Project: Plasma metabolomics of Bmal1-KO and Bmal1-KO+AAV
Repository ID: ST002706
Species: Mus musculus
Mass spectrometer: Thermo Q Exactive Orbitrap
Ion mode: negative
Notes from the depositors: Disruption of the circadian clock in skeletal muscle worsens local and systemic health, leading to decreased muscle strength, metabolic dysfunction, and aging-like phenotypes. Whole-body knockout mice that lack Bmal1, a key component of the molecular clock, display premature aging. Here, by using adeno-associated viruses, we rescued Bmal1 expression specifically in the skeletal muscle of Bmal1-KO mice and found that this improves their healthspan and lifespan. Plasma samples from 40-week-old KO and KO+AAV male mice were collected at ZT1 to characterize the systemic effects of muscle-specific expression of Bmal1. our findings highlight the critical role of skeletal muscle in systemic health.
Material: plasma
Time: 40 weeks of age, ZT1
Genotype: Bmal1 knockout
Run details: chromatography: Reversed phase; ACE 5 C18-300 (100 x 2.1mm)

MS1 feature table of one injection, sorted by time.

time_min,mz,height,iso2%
0.85,552.775,1.1e5,-
0.85,242.042,1.7e5,-
0.85,198.840,1.6e5,-
0.85,111.020,1.6e5,-
0.85,438.854,1.5e5,-
0.85,376.902,1.4e5,-
0.85,308.098,1.3e5,-
0.85,132.066,1.1e5,-
0.85,351.140,6.0e5,-
0.85,420.882,2.7e5,-
0.85,360.927,2.6e5,-
0.85,418.886,2.1e5,-
0.85,494.816,1.5e5,-
0.85,166.029,1.2e5,-
0.85,364.921,9.9e4,-
0.85,510.789,9.6e4,-
0.86,272.953,5.4e5,-
0.86,104.953,5.1e5,-
0.86,304.901,4.0e5,-
0.86,274.951,3.6e5,-
0.86,306.898,3.1e5,-
0.86,164.836,3.1e5,-
0.86,231.062,2.8e5,-
0.86,286.994,2.0e5,-
0.86,310.927,1.9e5,-
0.86,436.857,1.8e5,-
0.86,245.010,1.7e5,-
0.86,344.953,1.7e5,-
0.86,434.860,1.7e5,-
0.86,162.920,1.3e5,-
0.86,288.991,1.3e5,-
0.86,310.777,1.3e5,-
0.86,422.880,1.2e5,-
0.86,404.908,1.1e5,-
0.86,536.800,1.0e5,-
0.86,402.912,9.8e4,-
0.86,480.838,9.5e4,-
0.86,158.033,6.8e5,-
0.86,140.010,3.2e5,-
0.86,125.035,2.8e5,-
0.86,326.901,2.0e5,-
0.86,346.949,1.8e5,-
0.86,378.898,1.5e5,-
0.86,275.088,1.4e5,-
0.86,364.857,1.2e5,-
0.86,362.860,1.2e5,-
0.86,201.088,1.0e5,-
0.86,343.894,9.7e4,-
0.86,290.924,6.6e5,-
0.86,348.883,1.5e5,-
0.86,232.966,1.3e5,-
0.86,370.955,1.2e5,-
0.87,160.061,8.3e5,-
0.87,259.022,8.2e5,-
0.87,152.048,7.3e5,-
0.87,229.036,4.9e5,-
0.87,97.004,3.5e5,-
0.87,230.969,3.4e5,-
0.87,154.045,2.5e5,-
0.87,238.833,2.4e5,-
0.87,362.924,2.3e5,-
0.87,324.904,1.9e5,-
0.87,308.930,1.7e5,-
0.87,134.894,1.6e5,-
0.87,346.886,1.5e5,-
0.87,292.922,1.4e5,-
0.87,283.939,1.1e5,-
0.87,153.030,3.8e5,-
0.87,241.012,2.5e5,-
0.87,255.038,2.3e5,-
0.87,297.023,2.2e5,-
0.87,312.997,2.0e5,-
0.87,231.032,1.8e5,-
0.87,302.968,1.6e5,-
0.87,149.009,1.5e5,-
0.87,162.077,1.2e5,-
0.87,152.002,6.9e5,-
0.87,239.064,5.9e5,-
0.87,146.946,5.0e5,-
0.87,339.140,2.8e5,-
0.87,335.145,2.5e5,-
0.87,257.063,1.1e5,-
0.87,195.811,7.8e5,-
0.87,199.805,4.9e5,-
0.87,85.029,3.4e5,-
0.87,218.874,1.4e5,-
0.87,220.870,1.4e5,-
0.87,201.802,1.2e5,-
0.87,215.360,1.2e5,-
0.87,254.981,1.1e5,-
0.87,111.008,1.1e5,-
0.87,275.040,1.1e5,-
0.88,199.330,1.2e5,-
0.88,174.045,6.4e5,-
0.88,176.042,4.6e5,-
0.88,110.970,2.1e5,-
0.88,163.061,1.3e5,-
0.88,365.892,1.0e5,-
0.88,189.088,5.7e5,-
0.88,356.987,3.6e5,-
